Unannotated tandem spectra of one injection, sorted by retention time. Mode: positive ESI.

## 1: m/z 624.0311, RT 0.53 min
strong (>30%): 622.0289
medium (5-30%): 540.0037 477.9884

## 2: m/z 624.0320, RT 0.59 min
strong (>30%): 622.0291
medium (5-30%): 540.0046
weak (<5%): 477.9880

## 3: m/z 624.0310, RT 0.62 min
strong (>30%): 622.0286
medium (5-30%): 540.0043
weak (<5%): 558.0150 477.9878

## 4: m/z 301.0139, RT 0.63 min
strong (>30%): 221.0576 186.0889 185.0812
medium (5-30%): 223.0544 222.0594 219.0421 206.0302 204.0316 187.0917 170.0713 169.0634 108.0679 107.0603
weak (<5%): 168.0559

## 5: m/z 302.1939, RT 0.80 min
strong (>30%): 221.0573 186.0890 185.0822
medium (5-30%): 302.1938 223.0571 222.0564 219.0427 206.0284 204.0299 188.0630 187.0917 169.0627 159.0790 134.0714 120.0822 108.0677 107.0606 102.0928

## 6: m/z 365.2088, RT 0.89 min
strong (>30%): 333.1753 284.1224 262.1382 244.1234 238.1159 226.1185 213.1610 185.1655 185.0902 169.0947 167.0802 157.0971 147.1115 141.1008 141.0656 130.0862 129.1024
medium (5-30%): 212.1395

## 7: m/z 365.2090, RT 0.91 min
strong (>30%): 333.1728 284.1237 262.1378 185.1633 185.0909 169.0955 157.0962 147.1112 141.1011 130.0871 129.1023
medium (5-30%): 285.1277 256.1293 238.1200 213.0870 169.0608 167.0801 141.0678

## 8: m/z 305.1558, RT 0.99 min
strong (>30%): 305.1558
medium (5-30%): 281.8633 243.0350 231.0123 211.0752 190.1279 176.0715 173.1288 165.1654 162.0989 159.1128 159.0913 155.9777 136.0627 132.0856 115.0872 105.1199 67.0553

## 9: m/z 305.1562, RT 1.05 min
strong (>30%): 305.1595
medium (5-30%): 230.9973 226.1470 220.9107 216.9607 208.9149 195.0768 142.0336 140.0517 132.0194 131.0824 130.0897 129.8790 117.1068 114.0926 112.1127 110.0686 105.0710

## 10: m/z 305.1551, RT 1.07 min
strong (>30%): 305.1551
medium (5-30%): 264.0208 220.0665 215.0349 211.0492 207.0544 199.1456 191.9577 179.9114 178.0075 162.0205 145.0663 144.0196 141.0768 139.0490 129.1004 112.1169 110.0721

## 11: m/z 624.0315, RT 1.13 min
strong (>30%): 622.0287
medium (5-30%): 540.0042
weak (<5%): 477.9875

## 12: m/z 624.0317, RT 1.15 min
strong (>30%): 622.0289
medium (5-30%): 540.0049 477.9874
weak (<5%): 558.0146

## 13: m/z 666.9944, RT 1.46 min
strong (>30%): 622.0256
medium (5-30%): 623.0280 622.1785 540.0022 152.0535
weak (<5%): 622.1425 330.9282

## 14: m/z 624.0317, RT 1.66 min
strong (>30%): 622.0289
medium (5-30%): 540.0046
weak (<5%): 477.9872

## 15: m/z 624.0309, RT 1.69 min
strong (>30%): 622.0286
medium (5-30%): 540.0042 477.9875
weak (<5%): 558.0141

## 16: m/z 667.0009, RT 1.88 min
strong (>30%): 622.0284
medium (5-30%): 623.0280 558.0075 540.0025 478.0098 393.9691 152.0583
weak (<5%): 460.9680

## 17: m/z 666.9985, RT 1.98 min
strong (>30%): 622.0260
medium (5-30%): 623.0295 540.0019 477.9871 455.9870 346.9346
weak (<5%): 602.0227 152.0543

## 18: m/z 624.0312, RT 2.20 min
strong (>30%): 622.0286
medium (5-30%): 540.0043
weak (<5%): 558.0137 477.9870

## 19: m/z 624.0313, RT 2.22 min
strong (>30%): 622.0292
medium (5-30%): 540.0047
weak (<5%): 477.9876

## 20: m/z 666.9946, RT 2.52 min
strong (>30%): 623.0323 622.0259
medium (5-30%): 624.0250 582.0211 558.0263 540.0021 466.7842 421.6653 399.8961 348.0899 324.9818 292.1371 217.0867 152.0572 144.1104 142.9744 136.0641 129.0984

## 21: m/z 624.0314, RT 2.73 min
strong (>30%): 622.0291
medium (5-30%): 540.0045 477.9877
weak (<5%): 558.0143

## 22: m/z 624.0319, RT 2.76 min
strong (>30%): 622.0288
medium (5-30%): 540.0044
weak (<5%): 477.9871

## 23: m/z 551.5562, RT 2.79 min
strong (>30%): 360.1431 240.1349 169.0975 152.0583 141.1011 129.1025
medium (5-30%): 413.1660 403.3283 369.1553 348.0715 342.1329 241.0828 217.0799 212.1326 169.1327 142.1036 110.0679 102.0556

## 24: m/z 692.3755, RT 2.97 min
strong (>30%): 649.4946 602.0224 479.2609 413.1655 342.1273 241.0800 240.1341 231.0970 199.0665 169.0968 110.0709
medium (5-30%): 594.3124 408.2212 360.1398 324.1201 213.0857 185.0891 130.0993

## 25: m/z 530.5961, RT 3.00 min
strong (>30%): 530.5984 524.9155 244.0919 235.1072 215.1406 213.0791 155.0801 152.0531 129.1021 120.0786
medium (5-30%): 515.2368 244.1634 227.1085 197.1284 187.0707 141.0627 121.0839 115.0849

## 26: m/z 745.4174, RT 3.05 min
strong (>30%): 745.4158 253.1646
medium (5-30%): 685.9745 555.3282 544.2673 498.3034 453.2689 382.2089 382.0203 310.1509 255.1088 250.8345 248.1248 243.1317 230.1100 156.0748 147.0748 110.0713

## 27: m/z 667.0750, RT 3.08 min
strong (>30%): 622.0269 129.1029 110.0704
medium (5-30%): 623.0259 540.0001 484.7328 369.1125 368.1167 343.2290 293.1412 242.1867 239.1126 201.1203 191.1132 173.1273 169.0945 157.0944 137.0662

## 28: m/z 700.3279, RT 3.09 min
strong (>30%): 700.3302 413.2562 412.2520 315.2036 258.1795
medium (5-30%): 321.1624 316.1996 292.1541 256.0946 243.1281 197.1213 169.1353 159.0713 156.0786 155.0816 110.0726 104.0556 102.0570

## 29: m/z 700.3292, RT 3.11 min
strong (>30%): 412.2533 110.0702
medium (5-30%): 700.3251 413.2573 407.1963 321.1563 315.2063 269.1245 258.1801 258.1050 252.1331 204.0820 185.0930 181.0598 172.1035 156.0827 136.0588 129.1013

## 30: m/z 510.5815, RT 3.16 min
strong (>30%): 488.2820 337.1971 175.1181 136.0755 110.0715
medium (5-30%): 417.2432 365.1925 304.1606 266.1237 258.1076 227.1016 209.1016 201.0866 181.1064 173.0902 172.0729 129.1005 102.0544

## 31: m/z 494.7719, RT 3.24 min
strong (>30%): 258.1430 201.1224 173.1277 136.0738 129.1008
medium (5-30%): 323.2070 268.1281 226.1202 198.0882 197.1257 194.1246 187.1101 183.1443 174.1295 169.1333 155.0795 127.0500 110.0701

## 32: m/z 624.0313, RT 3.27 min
strong (>30%): 622.0288
medium (5-30%): 540.0045
weak (<5%): 477.9876

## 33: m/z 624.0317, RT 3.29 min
strong (>30%): 622.0284
medium (5-30%): 540.0043
weak (<5%): 558.0143

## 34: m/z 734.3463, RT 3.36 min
strong (>30%): 387.1495 316.1118 245.0782 227.0653
medium (5-30%): 388.1522 373.1362 349.2073 317.1142 314.6802 288.1169 258.0997 246.0764 217.0820 171.1131 147.1118 141.1004 129.1003 110.0709

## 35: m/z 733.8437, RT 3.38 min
strong (>30%): 387.1476 316.1122 248.1557 245.0738 227.0645
medium (5-30%): 490.2646 445.2480 359.1953 355.1661 355.1194 349.2062 332.1365 298.1060 286.1014 258.1053 228.0690 195.1144 129.1047

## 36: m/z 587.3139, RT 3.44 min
strong (>30%): 307.0006 185.1634 129.1020
medium (5-30%): 558.0092 389.1602 380.1444 285.0192 244.1624 244.1273 227.0664 215.0970 213.1574 209.0887 195.0865 189.0875 171.1136 130.0846 127.0860

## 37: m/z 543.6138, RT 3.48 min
strong (>30%): 471.3256 355.1974 284.1228 226.1536 213.0865 129.1017 127.0492
medium (5-30%): 340.1989 325.2241 306.1477 258.1412 240.1352 201.1235 187.0727 185.0906 183.1086 145.0587 110.0711

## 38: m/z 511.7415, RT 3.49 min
strong (>30%): 278.1217 201.1227 136.0758 129.1021 110.0699
medium (5-30%): 316.1191 258.0892 240.1381 231.1032 227.0837 226.0811 202.1246 197.1647 171.1107 168.0970 156.0088 130.0568 120.0796

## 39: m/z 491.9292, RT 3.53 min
strong (>30%): 414.2342 244.1643 147.1123 129.1018
medium (5-30%): 357.2473 290.0961 283.1412 254.0770 245.1673 226.1526 187.1072 175.1143 175.0697 171.0762 157.0599 156.0094 120.0791 110.0728

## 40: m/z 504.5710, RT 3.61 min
strong (>30%): 129.0992
medium (5-30%): 310.1665 245.0707 230.1464 226.1134 217.0763 213.0848 181.0531 173.0859 171.1092 171.0738 147.1086 136.0720 130.0862 120.0772 110.0668 104.0507 102.0523

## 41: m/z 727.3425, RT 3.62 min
strong (>30%): 556.3302 339.1921 226.1125 211.1404 209.0876 183.1448 129.0997
medium (5-30%): 557.3319 346.2024 341.1710 242.1445 230.1049 213.0837 199.1018 185.0835 155.0789 131.1154 110.0703

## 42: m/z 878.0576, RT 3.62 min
strong (>30%): 242.1424 226.1133 129.0995
medium (5-30%): 831.3846 344.1215 313.1774 285.0136 244.1230 240.1284 213.0818 211.1374 201.0814 187.0657 185.0900 183.1441 131.1132 102.0528 101.0679

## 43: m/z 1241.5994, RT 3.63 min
strong (>30%): 1241.6016 226.1116 129.0981
medium (5-30%): 1237.8470 1237.5953 748.3199 619.2837 585.2305 491.1977 373.1569 369.1334 355.1511 337.1444 245.1244 244.1217 240.1287 227.1162 208.1032

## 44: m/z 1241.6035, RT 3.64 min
strong (>30%): 1241.5999 226.1119 129.0993
medium (5-30%): 657.2732 619.2826 585.2321 491.1945 480.1992 470.2084 374.1644 373.1630 355.1490 337.1395 244.1222 240.1315 227.1170 187.0672 184.1113

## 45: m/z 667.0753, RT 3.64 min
strong (>30%): 622.0110 387.1393 316.1066 245.0690 227.0598 217.0771 187.0674 159.0726 143.1154 129.0997
medium (5-30%): 317.1101 304.1047 288.1107 258.1010 244.1219 240.1280 215.0974 144.0624

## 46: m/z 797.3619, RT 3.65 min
strong (>30%): 242.1436 225.1167 131.1143 129.0998
medium (5-30%): 631.2974 410.2292 339.1952 313.1788 303.1668 243.1472 226.1143 214.1500 211.1366 208.0929 183.1447 175.1138 136.0723 101.0684

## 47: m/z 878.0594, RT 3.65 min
strong (>30%): 242.1434 240.1275 129.0990
medium (5-30%): 516.2095 339.1982 313.1776 265.1098 244.1214 226.1118 225.1143 217.0773 216.1263 213.0804 195.1066 187.0692 183.1447 131.1161 102.0539

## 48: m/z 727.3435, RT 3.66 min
strong (>30%): 625.2681 556.3319 346.1996 248.1329 242.1428 240.1297 226.1116 218.1444 213.0799 209.0859 199.0997 187.1395 159.0719 155.0764 130.1029 129.1005 106.0461 102.0519

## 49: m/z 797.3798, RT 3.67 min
strong (>30%): 631.3116 242.1487 131.1181 129.1016
medium (5-30%): 313.1835 243.1552 226.1229 225.1240 214.1533 209.0968 201.1230 175.1217 156.0823 155.0837 136.0757 126.0533 110.0716 102.0584

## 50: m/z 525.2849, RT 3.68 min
strong (>30%): 525.2863
medium (5-30%): 353.1934 231.0944 215.1368 136.0703 129.1023
weak (<5%): 455.2239 442.2189 309.1535 277.1218 241.1489 213.0857 200.1412 199.1011 159.0914 132.0813 127.0854 110.0681

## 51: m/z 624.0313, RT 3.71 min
strong (>30%): 622.0292
medium (5-30%): 540.0050
weak (<5%): 558.0150 477.9876

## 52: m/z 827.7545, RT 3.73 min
strong (>30%): 129.1014
medium (5-30%): 773.8771 491.2050 344.1256 313.1852 258.1427 244.1283 243.1343 241.1364 240.1350 226.1169 216.1328 216.0967 215.1393 213.0863 185.0891 183.1478 102.0551

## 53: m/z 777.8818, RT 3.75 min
strong (>30%): 387.1504 316.1128 245.0760 227.0662
medium (5-30%): 388.1530 317.1161 298.1022 288.1176 286.1022 258.1073 244.0922 217.0820 199.0708 189.0849 187.0709 143.1175 133.0610 129.1023

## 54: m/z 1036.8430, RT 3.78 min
strong (>30%): 387.1493 316.1130
medium (5-30%): 1036.8365 591.2327 487.2247 486.2164 389.1577 388.1512 369.1417 317.1162 288.1168 262.1027 245.0768 244.0917 227.0666 187.0695 133.0601 129.1019

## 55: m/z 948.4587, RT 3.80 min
strong (>30%): 387.1500 316.1130
medium (5-30%): 815.3604 700.3296 502.1777 486.2181 388.1535 317.1169 301.1484 288.1186 286.1013 258.1082 245.0760 227.0662 215.1016 187.0723 133.0608 129.1019

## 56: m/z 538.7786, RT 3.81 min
strong (>30%): 129.1022
medium (5-30%): 388.2907 260.1989 258.1417 244.1279 240.1331 226.1173 216.1293 215.1358 213.0861 209.0894 201.1230 184.1058 136.0624 130.0819 130.0670 120.0820 110.0745

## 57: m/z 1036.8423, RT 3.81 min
strong (>30%): 387.1495 316.1131 288.1191
medium (5-30%): 1033.2668 486.2174 388.1545 375.1556 369.1349 318.1304 317.1143 245.0768 227.0657 226.1175 217.0802 204.0961 187.0715 133.0602 129.1023

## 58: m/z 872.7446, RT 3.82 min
strong (>30%): 859.9282 450.2343 339.2012 316.1147 209.0902 200.1389 199.1083 131.1169 129.1022
medium (5-30%): 872.7495 859.4300 631.3185 340.2004 268.1637 258.1053 242.1503 146.0642 130.1086

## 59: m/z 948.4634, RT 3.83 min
strong (>30%): 387.1502 316.1136 227.0662
medium (5-30%): 948.4711 486.2169 388.1532 317.1163 301.1501 288.1184 286.1019 258.1070 245.0759 143.1177 133.0599 129.1021
weak (<5%): 700.3362 217.0818 187.0704

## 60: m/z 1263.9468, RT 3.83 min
strong (>30%): 1263.9470 387.1483 316.1123
medium (5-30%): 1258.6211 1258.2711 1074.6147 602.2463 520.5037 487.2329 486.2199 388.1530 372.1827 317.1160 301.1505 288.1165 245.0777 227.0643 129.1024

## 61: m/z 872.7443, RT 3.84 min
strong (>30%): 859.4312 632.3174 631.3168 450.2308 422.2369 339.1989 303.1763 294.1808 227.1026 209.0924 199.1068 183.1474 173.0866 169.0944 129.1012
medium (5-30%): 329.1906 200.1343 187.0636

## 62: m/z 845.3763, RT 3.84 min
strong (>30%): 845.3807 560.2016 559.2151 542.1835 490.1921 269.1581 230.0760 229.0817 227.0654 168.0676 156.0756 129.1023 115.0880 110.0717
medium (5-30%): 343.1207 332.1227 226.1194 159.0734

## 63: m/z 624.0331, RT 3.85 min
strong (>30%): 622.0297
medium (5-30%): 540.0057
weak (<5%): 558.0161 477.9893

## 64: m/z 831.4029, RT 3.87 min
strong (>30%): 387.1516 316.1127 227.0645 226.1171 183.1462 129.1010
medium (5-30%): 313.1917 288.1201 259.0933 245.0730 209.0907 201.0852 187.1037 187.0718 185.0912 155.0843 143.1197 126.0523

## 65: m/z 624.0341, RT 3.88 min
strong (>30%): 622.0308
medium (5-30%): 540.0061 477.9885

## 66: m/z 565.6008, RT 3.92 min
strong (>30%): 226.1188 209.0901 129.1022
medium (5-30%): 415.1692 409.2076 373.1759 262.1366 244.1281 215.1416 213.0867 201.1245 199.1101 197.1269 173.1308 130.0849 120.0820 110.0707 104.0556

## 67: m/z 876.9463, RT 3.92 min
strong (>30%): 876.9534 185.0933 129.1027
medium (5-30%): 783.9104 718.2979 713.3445 642.3416 587.2993 387.1529 382.2081 327.1625 294.0604 276.0509 222.1161 213.0869 201.0809 181.0628 141.1045

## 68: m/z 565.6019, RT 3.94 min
strong (>30%): 129.1019 110.0714
medium (5-30%): 280.1399 272.1598 271.1746 262.1361 258.1493 215.1313 213.0893 209.0892 197.1289 187.1444 187.1075 185.0894 173.1301 159.0733 136.0656 129.0664

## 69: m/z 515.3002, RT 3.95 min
strong (>30%): 473.2680 251.1190 211.1407 203.1195 185.0911 183.1502 157.0964 129.1023 120.0800
medium (5-30%): 388.2340 358.2120 280.1678 257.1612 249.1188 213.0854 186.1235 110.0711 101.0709

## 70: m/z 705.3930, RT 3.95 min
strong (>30%): 129.1013
medium (5-30%): 534.8039 533.7925 482.2552 244.1284 240.1366 213.0858 212.1447 212.1060 203.1211 201.1243 199.1066 199.0702 186.0924 175.1173 173.1288 120.0785 102.0545

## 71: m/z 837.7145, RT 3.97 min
strong (>30%): 387.1468 316.1161 261.1172 235.1081 190.0815 173.0882 173.0538 133.0605 129.1019 120.0816
medium (5-30%): 408.1838 399.1522 363.1663 254.1510 191.0811 187.0710 172.0769 110.0711

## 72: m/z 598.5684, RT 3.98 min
strong (>30%): 215.1412 212.0996 187.1438 185.1294 148.0638 129.1015 110.0723
medium (5-30%): 298.1756 278.1451 276.1562 250.1184 230.1133 185.0536 159.0937 159.0760 157.0974 143.1142 136.0727

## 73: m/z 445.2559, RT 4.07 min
strong (>30%): 201.1242 191.0863 185.0906 143.0813 129.1018 120.0793 110.0721
medium (5-30%): 283.1809 266.1474 265.1670 251.1507 226.1564 186.1228 173.0894 167.0922 155.0811 152.0559 130.0845

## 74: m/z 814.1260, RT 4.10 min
strong (>30%): 495.2193 408.1850 300.1532 261.1158 254.1464 207.1132 201.1237 190.0826 173.0554 157.1321 133.0609 129.1002 120.0813
medium (5-30%): 413.2060 236.1072 217.0818 212.1018 173.1272

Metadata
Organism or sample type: Homo sapiens
MS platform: maXis
Material: gastrointestinal mucosal biopsy or stool
Method: aqueous extract, maXis
Title: Human dataset
Tags: Human, Gastrointestinal tract
